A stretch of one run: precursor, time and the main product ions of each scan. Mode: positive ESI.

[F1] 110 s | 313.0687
Major, over 20%: 123.0663 133.1154 156.0432 170.9593 194.0530 237.1601 255.9835 257.1703 279.2442 280.9114 293.3211 294.0049 294.9892 297.0560 297.8136
Moderate, 5 to 20%: 199.9852 239.1804 289.9287

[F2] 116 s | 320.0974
Major, over 20%: 162.0000 290.0489 301.0182
Moderate, 5 to 20%: 164.9920 190.0220 211.0193 288.9597 291.0107 301.1631 302.2015 303.1708
Minor, up to 5%: 160.0290 180.8966 274.0721 283.1026 288.0701 301.6780

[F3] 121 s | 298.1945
Major, over 20%: 180.0405 280.0240
Moderate, 5 to 20%: 279.1800 281.0223
Minor, up to 5%: 153.0013 180.9855 182.0273

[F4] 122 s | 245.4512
Major, over 20%: 120.0184 121.0964 187.1062 189.1156 202.0531 216.9297 217.1044 225.9307 226.1399
Moderate, 5 to 20%: 129.9906 144.1465 157.1154 160.0533 173.0234 196.1473 198.9994 199.9907 230.7722

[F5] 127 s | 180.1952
Major, over 20%: 152.8655 153.1134 160.1172 165.9886
Moderate, 5 to 20%: 159.8931 160.7961

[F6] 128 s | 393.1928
Major, over 20%: 148.9865 226.1824 235.0556 249.2165 249.9887 250.9543 251.2409 253.0146 266.1812 267.1014 268.1366 269.1359 275.1655 335.1926 375.1023 376.2508 377.1837
Moderate, 5 to 20%: 283.0758

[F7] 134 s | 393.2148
Major, over 20%: 211.1435 213.0896 251.1158 252.1211 267.0678 268.0655 269.1036 322.1055 332.0218 336.0771 373.4502 375.3882 376.2318
Moderate, 5 to 20%: 131.0841 293.1759 335.2243 348.0216 378.3076

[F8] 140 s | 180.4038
Major, over 20%: 160.0693
Moderate, 5 to 20%: 120.1408 137.0845 147.0216 150.1465 158.8640 160.8030

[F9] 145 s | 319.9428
Major, over 20%: 290.0560
Moderate, 5 to 20%: 161.9288 181.0421 189.9700 213.0532 277.2145 287.1087 291.0888 301.0312 304.0431
Minor, up to 5%: 145.0633 146.8655 165.0198 247.9906 272.1490 297.8248 300.0254 318.2099

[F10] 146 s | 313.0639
Major, over 20%: 119.0478 123.1513 137.0993 153.1439 191.0603 199.2095 199.8339 208.9911 218.9903 255.9579 257.2971 267.1339 281.9596 294.2284 294.9722 295.1701 296.0074 297.1758

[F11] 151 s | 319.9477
Major, over 20%: 162.0333 290.0666
Moderate, 5 to 20%: 170.9594 181.0338 191.9006 271.9354 288.8038 291.1616 302.0538 302.9832 318.3356
Minor, up to 5%: 150.9904 174.9284 189.8831 234.1468 292.1799 297.8034 301.0931

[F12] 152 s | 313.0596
Major, over 20%: 109.1035 123.0843 125.0215 133.0811 161.0246 173.1320 177.1098 189.8658 199.9265 237.1423 255.9667 277.1937 293.8780 294.9343 295.1721
Moderate, 5 to 20%: 254.8969 296.2454 297.0506

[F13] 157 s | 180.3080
Major, over 20%: 153.0214 159.9392 161.1630
Moderate, 5 to 20%: 122.9390 132.0520 137.8349 159.0209 161.8965

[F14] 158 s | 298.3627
Major, over 20%: 180.0001 280.0644
Moderate, 5 to 20%: 181.0118 279.1053 281.0438
Minor, up to 5%: 152.9969 182.0757

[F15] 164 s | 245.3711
Major, over 20%: 120.1529 133.0528 159.0256 184.9594 196.9460 202.0557 216.9935 227.0859
Moderate, 5 to 20%: 143.0530 144.8967 171.9904 185.2259 187.0530 199.2409 214.9961 216.1154 218.0221 230.0096

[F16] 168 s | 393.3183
Major, over 20%: 268.1168 269.0899 335.3227 376.0588 376.2874 377.2513
Moderate, 5 to 20%: 148.9869 171.0271 181.0360 195.0698 197.0262 213.7810 249.1376 267.0865 333.7095 337.0848 371.2647 374.0869

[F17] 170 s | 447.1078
Major, over 20%: 148.9502 149.9404 234.9957 272.9918 278.9898 335.0222 360.7230 373.9527 391.1373 400.0328 406.9854 409.8266 425.2682 428.2041 429.2430 431.1491
Moderate, 5 to 20%: 288.7368 383.7721

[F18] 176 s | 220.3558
Major, over 20%: 161.1164 201.2454 202.1217
Moderate, 5 to 20%: 108.0216 141.1157 159.9811 160.1582 176.9904
Minor, up to 5%: 159.0537 190.9902

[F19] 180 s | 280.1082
Major, over 20%: 180.0157
Moderate, 5 to 20%: 148.0077 153.0522 182.0452 248.0996 252.0664
Minor, up to 5%: 120.0281 154.0049 180.9735 183.0536 208.0539 245.1584 249.1995 262.2178 263.0999

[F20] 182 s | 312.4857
Major, over 20%: 145.0174 177.0027 187.9842
Moderate, 5 to 20%: 146.0609 175.0258 178.0176 188.9819 192.1352 256.0139 294.9623
Minor, up to 5%: 117.0067 118.0430 145.8135 155.8398 191.1486 200.0095 267.0410 295.1671

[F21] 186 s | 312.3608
Major, over 20%: 145.0267 177.0355 187.9979
Moderate, 5 to 20%: 117.1497 146.0253 178.0026 188.9964 206.0147 255.9880
Minor, up to 5%: 137.1499 174.9616 199.9529 293.9737

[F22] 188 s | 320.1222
Major, over 20%: 161.9674 290.0773
Moderate, 5 to 20%: 180.8953 190.2438 191.9325 206.0648 272.0218 276.0159 291.0266 300.9996 301.9954 302.9853
Minor, up to 5%: 160.8924 165.0218 283.3077 291.9906

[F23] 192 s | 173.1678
Major, over 20%: 170.8347
Moderate, 5 to 20%: 109.2350 148.9268

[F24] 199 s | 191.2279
Major, over 20%: 119.7940 163.0842 173.0114

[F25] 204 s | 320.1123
Major, over 20%: 161.9635 290.0645 291.0848
Moderate, 5 to 20%: 190.0249 272.1074 297.7785 300.0222 300.8771 301.1185 303.1279
Minor, up to 5%: 109.0841 165.0429 192.0531 253.9595 257.0879 262.8655 273.0051 294.2406

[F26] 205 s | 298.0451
Major, over 20%: 180.0163 280.0415
Moderate, 5 to 20%: 153.0043 279.2159 281.0412
Minor, up to 5%: 181.0347 182.0498

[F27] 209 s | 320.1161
Major, over 20%: 290.0698
Moderate, 5 to 20%: 161.9860 180.9840 190.0169 250.9773 271.9833 273.1394 291.0745 301.0237 303.2823
Minor, up to 5%: 203.1783 229.0768 233.8341 244.1155 245.2095 260.9057 295.8035 317.1505

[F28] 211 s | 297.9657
Major, over 20%: 179.9998 280.0396
Moderate, 5 to 20%: 278.9963
Minor, up to 5%: 181.0162 182.1100 278.0798 281.0533

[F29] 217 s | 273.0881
Major, over 20%: 143.1154 144.1281 194.9905 226.1614 227.0736 228.0535 237.1026 240.9017 253.0526 254.1384 255.1334 256.0883
Moderate, 5 to 20%: 139.0846 165.0531 229.0217 230.0844 245.0530 256.8968

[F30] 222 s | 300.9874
Major, over 20%: 283.0496
Moderate, 5 to 20%: 281.0414 282.0218 284.0448
Minor, up to 5%: 181.0123

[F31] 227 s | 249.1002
Major, over 20%: 131.0694 157.0031 159.0372 161.0378 187.0013 189.0346 204.0233 221.0980 231.0972
Moderate, 5 to 20%: 120.0672 121.0368 128.9985 171.1107 172.9182 193.0110 199.0328 206.1288 230.1274

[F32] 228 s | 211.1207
Major, over 20%: 137.1775 149.1127 182.9590 191.0171 192.9660
Moderate, 5 to 20%: 181.0797 182.0220

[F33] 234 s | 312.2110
Major, over 20%: 145.0620 177.0229 188.0411
Moderate, 5 to 20%: 117.0308 160.1221 175.0970 188.9803
Minor, up to 5%: 138.0725 146.1016 176.0356 178.0698

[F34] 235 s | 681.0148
Major, over 20%: 352.0163
Moderate, 5 to 20%: 352.9718 353.1470 471.9605 489.9915 502.4294 516.9931 519.4871 592.0878 616.7285 618.0550 619.2408 642.9678 644.0868 645.0431 647.7445 663.2288 664.5859

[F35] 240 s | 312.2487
Major, over 20%: 145.0486 176.9837 187.9510 294.1153
Moderate, 5 to 20%: 137.0556 143.0215 145.9989 153.1468 153.9281 155.9906 178.0152 187.0771 188.9738 199.9024 219.8059 279.8965 291.7097 293.2194

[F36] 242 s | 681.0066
Major, over 20%: 382.1545 436.8586 456.9117 525.6173 526.9732 551.9933 594.5869 616.8068 617.1509 617.9728 618.9980 640.1466 641.6170 644.9932 661.0364 662.2719 662.9819 663.5542

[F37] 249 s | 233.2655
Major, over 20%: 121.0498 122.8656 173.0533 186.0614 187.0751 191.0297 201.9840 203.0217 204.9755 215.0426
Moderate, 5 to 20%: 149.0012 157.1781 171.9282 181.2092 187.9906 188.8741 189.0493 189.9420

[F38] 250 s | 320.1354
Major, over 20%: 161.9918 290.0592 301.0471
Moderate, 5 to 20%: 108.0219 119.1145 123.1100 167.9299 219.9594 228.1443 249.2410 260.9326 273.8576 276.0530 285.0592 291.0325 300.0232 302.0382 302.9289

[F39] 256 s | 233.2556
Major, over 20%: 146.0218 172.9124 173.1608 175.0836 190.2210 213.0604 215.0527
Moderate, 5 to 20%: 109.0213 120.1412 138.1780 140.9861 157.1157 182.9281 191.0752 203.0217 203.7719 214.0527 216.0531

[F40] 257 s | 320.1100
Major, over 20%: 161.9683 189.9689 290.0551 301.1411
Moderate, 5 to 20%: 145.1532 180.9639 210.9595 229.1024 256.1779 272.1198 275.0743 275.9205 291.0373 297.7560 299.9901 302.0843 303.1200 304.0928

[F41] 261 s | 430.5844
Major, over 20%: 193.0082 234.1237 267.1005 398.2029 399.2487 412.2560 413.1472
Moderate, 5 to 20%: 143.1205 155.0193 157.1566 167.0324 178.9856 207.1148 209.1642 219.0488 234.9151 394.3262 398.3912

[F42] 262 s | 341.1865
Major, over 20%: 291.0650 311.0501 323.0777 324.1361
Moderate, 5 to 20%: 137.0474 187.0354 189.0528 196.1532 217.0538 271.0483 292.0336 322.0967
Minor, up to 5%: 144.9869 175.0427 265.1717 271.9620 312.0481 313.0247

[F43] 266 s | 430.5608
Major, over 20%: 267.0693 310.1347 327.1082 389.0647 393.9456 398.2963 399.0062 411.2453 411.9073 412.2265 413.0335 413.2569 414.1644 415.0792
Moderate, 5 to 20%: 192.9164 298.0503 397.9182 410.8721

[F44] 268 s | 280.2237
Major, over 20%: 180.0286
Moderate, 5 to 20%: 120.0750 153.0503 181.0190 182.0360 208.0598 248.1136 261.0375 263.0829
Minor, up to 5%: 109.0136 137.0685 154.0505 205.0165 207.0321 209.0129 251.9854 261.9725

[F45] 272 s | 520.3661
Major, over 20%: 502.0838 503.1688 504.0744
Moderate, 5 to 20%: 256.1501 285.2095 309.0843 337.8120 358.9654 378.3077 383.9907 415.1813 435.9871 455.9630 482.8367 485.0595 489.1468 500.7104 501.3506

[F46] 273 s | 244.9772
Major, over 20%: 120.1049 130.8997 139.0990 147.1778 160.8655 161.0696 184.9966 185.1582 188.0534 193.9594 196.8657 202.8970 214.1156 217.0907 224.8028 226.1154 226.9998 233.0724

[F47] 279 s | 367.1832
Major, over 20%: 316.9568 334.9893
Moderate, 5 to 20%: 318.0000 335.9580 348.9533

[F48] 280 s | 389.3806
Major, over 20%: 268.9399 347.0596 362.0797 370.9556 375.0707
Moderate, 5 to 20%: 239.9926 284.9952 292.0748 328.9616 334.1750 345.0914 346.0883 348.0364 356.9142 363.0750 372.0121 373.0018 376.1024

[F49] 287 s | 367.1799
Major, over 20%: 316.9435 334.9464 348.9834
Moderate, 5 to 20%: 318.0053 322.2097 332.0016 335.6763 335.9440 348.0800 350.1040
Minor, up to 5%: 209.1319 241.0220 348.2399

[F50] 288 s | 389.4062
Major, over 20%: 362.1478 371.0632 372.1316 373.0461
Moderate, 5 to 20%: 219.0739 243.0337 261.0207 265.9342 292.0724 304.9709 320.0219 343.9484 347.1014 353.8992 359.1548 363.0957 367.9410 370.0172

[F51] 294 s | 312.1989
Major, over 20%: 117.0578 143.0118 145.0453 162.0191 177.0827 187.9851 218.0111
Moderate, 5 to 20%: 107.0617 115.0535 121.0163 137.0516 146.0321 192.0695 234.9950 266.9357 280.0482 295.0081 297.0356

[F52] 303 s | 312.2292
Major, over 20%: 130.9906 145.0892 146.0412 155.9132 177.0353 195.9594 199.9805 235.0532 255.9455 257.1632 283.1143 292.7410 293.1559 294.1696
Moderate, 5 to 20%: 120.9904 178.0914 259.0851 275.1602

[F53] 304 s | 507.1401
Major, over 20%: 171.1703 202.9947 208.9796 248.1346 261.0648 265.0662 266.0459 307.1469 356.4282 436.1573 446.0134 459.9592 477.1266 487.2807 488.1573 489.1450 490.1314 491.1302

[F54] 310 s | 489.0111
Major, over 20%: 440.0917 452.1229 453.1134 458.1003 470.0938 471.0608 472.1090
Moderate, 5 to 20%: 307.0587 441.1259 454.1112 469.0219
Minor, up to 5%: 219.1231 309.0220 412.0994 424.0385 425.1432 459.0284

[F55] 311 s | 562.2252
Major, over 20%: 308.9548 500.1677 501.1201 526.2123 528.1124 543.0793 544.1116 545.1235
Moderate, 5 to 20%: 273.0958 295.0562 383.0727 383.9301 415.0122 452.0772 480.8670 508.1520 527.0968 545.9801

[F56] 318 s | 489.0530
Major, over 20%: 203.0279 321.0260 427.2705 429.0832 441.1305 445.2594 452.1289 454.0007 457.1063 469.1526 470.1402 471.0603 471.3064 472.1248 472.9622
Moderate, 5 to 20%: 295.9340 306.0375 327.3637

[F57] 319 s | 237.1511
Major, over 20%: 161.1084 189.0945 191.1415 201.0943 217.0654 219.0722
Moderate, 5 to 20%: 119.0603 145.0653 153.1545 159.0512 163.0443 173.0832 174.1160 175.0700 178.9594 193.1018 199.0787 212.0506

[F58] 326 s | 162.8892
Major, over 20%: 105.0053 119.0855
Minor, up to 5%: 120.0837

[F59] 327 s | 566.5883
Major, over 20%: 512.0643 513.1309 530.1521 531.1436 548.1611 549.1300
Moderate, 5 to 20%: 274.0245 275.0857 292.0489 293.0071 511.5611 512.7144 514.1377 529.2219 530.8406 547.1166 547.5734 548.8334

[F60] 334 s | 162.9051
Major, over 20%: 105.0501 119.0495
Moderate, 5 to 20%: 120.1151 133.0213
Minor, up to 5%: 135.1469

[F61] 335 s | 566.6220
Major, over 20%: 320.0903 334.0051 503.0016 504.9710 511.9799 529.1400 529.7217 530.1516 547.1119 548.1533 549.0734 550.1196
Moderate, 5 to 20%: 278.0077 382.3706 481.3669 504.0964 519.8821 531.9445

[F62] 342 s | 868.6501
Major, over 20%: 722.3370 850.4243 851.4263
Moderate, 5 to 20%: 414.2584 852.4298 866.4221
Minor, up to 5%: 378.2679 396.2685 704.3256 723.2412 724.3204

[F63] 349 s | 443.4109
Major, over 20%: 201.0995 424.2413 425.2308 426.2415 427.1879
Moderate, 5 to 20%: 145.0414 159.1054 177.0674 203.1538 204.9683 261.1285 287.0500 316.1351 338.3528 365.2624 409.1754 413.0944 432.4190

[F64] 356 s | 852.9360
Major, over 20%: 398.2920 706.3701 707.3587
Moderate, 5 to 20%: 708.3356
Minor, up to 5%: 380.2611

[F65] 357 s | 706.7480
Major, over 20%: 398.3050 560.3289 561.2620
Moderate, 5 to 20%: 380.2760 399.2803 562.2998

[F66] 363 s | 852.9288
Major, over 20%: 398.2983 706.3990 707.3502
Moderate, 5 to 20%: 399.3098 708.3453
Minor, up to 5%: 560.3124

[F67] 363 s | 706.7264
Major, over 20%: 398.3333 560.3022 561.2803
Moderate, 5 to 20%: 380.2898 399.3188 562.3033 704.3002
Minor, up to 5%: 558.2333 704.4503

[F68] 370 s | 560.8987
Major, over 20%: 380.3543 398.3150 399.2751 542.1172
Moderate, 5 to 20%: 227.1780 382.9646 514.2406 528.9629 529.7116 541.0154 541.7324 542.3721 542.9746 543.3363 544.3455
Minor, up to 5%: 384.2104 498.0846 526.9396

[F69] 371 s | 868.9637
Major, over 20%: 398.3055 706.3779 707.3840 722.3734 723.3777
Moderate, 5 to 20%: 399.2430 560.3683 704.3151 708.4081 724.3577 850.4265 866.4753
Minor, up to 5%: 380.3040 399.4229 802.9646 849.5161 851.3593 852.3936

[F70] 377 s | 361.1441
Major, over 20%: 306.2394 307.2347 312.2817 324.2674 326.2441 330.2810 342.2457 344.2512
Moderate, 5 to 20%: 212.1593 230.2062 289.2115 294.2856 295.2408 296.2746 308.2640 313.2793 325.2448 343.2627

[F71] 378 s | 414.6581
Major, over 20%: 396.2122 397.2227
Moderate, 5 to 20%: 185.1542 199.1395 251.1176 253.0302 287.0903 291.1901 357.2048 358.3631 371.2390 379.1126 380.1374 382.2327 385.1729 391.1045 395.1721 398.2387

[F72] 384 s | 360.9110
Major, over 20%: 240.2166 258.2497 272.2454 274.1824 296.3141 306.2725 308.2588 314.2600 324.2422 326.2643 342.2371 344.2427
Moderate, 5 to 20%: 230.2056 254.2517 256.2176 307.2230 325.2373 341.1632

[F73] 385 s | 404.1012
Major, over 20%: 324.2548 350.2830 366.2730 367.2669 368.2649 384.2418 386.2610
Moderate, 5 to 20%: 254.1525 272.2177 298.2305 325.1985 342.2480 348.2822 351.2700 369.2727 385.1851 387.2067 388.1040

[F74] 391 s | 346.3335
Major, over 20%: 216.1654 310.2732 326.2874 328.2469
Moderate, 5 to 20%: 198.1477 217.1598 292.2155 308.2897 311.2513 327.3083 329.2820
Minor, up to 5%: 282.2975 293.2452

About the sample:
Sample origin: Fungi
Instrument: amaZon X
Preparation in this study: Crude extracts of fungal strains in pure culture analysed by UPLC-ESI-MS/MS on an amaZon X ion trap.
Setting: root endosphere isolate
Material: crude extract of pure fungal culture
Method: UPLC-ESI-MS/MS, amaZon X
Project: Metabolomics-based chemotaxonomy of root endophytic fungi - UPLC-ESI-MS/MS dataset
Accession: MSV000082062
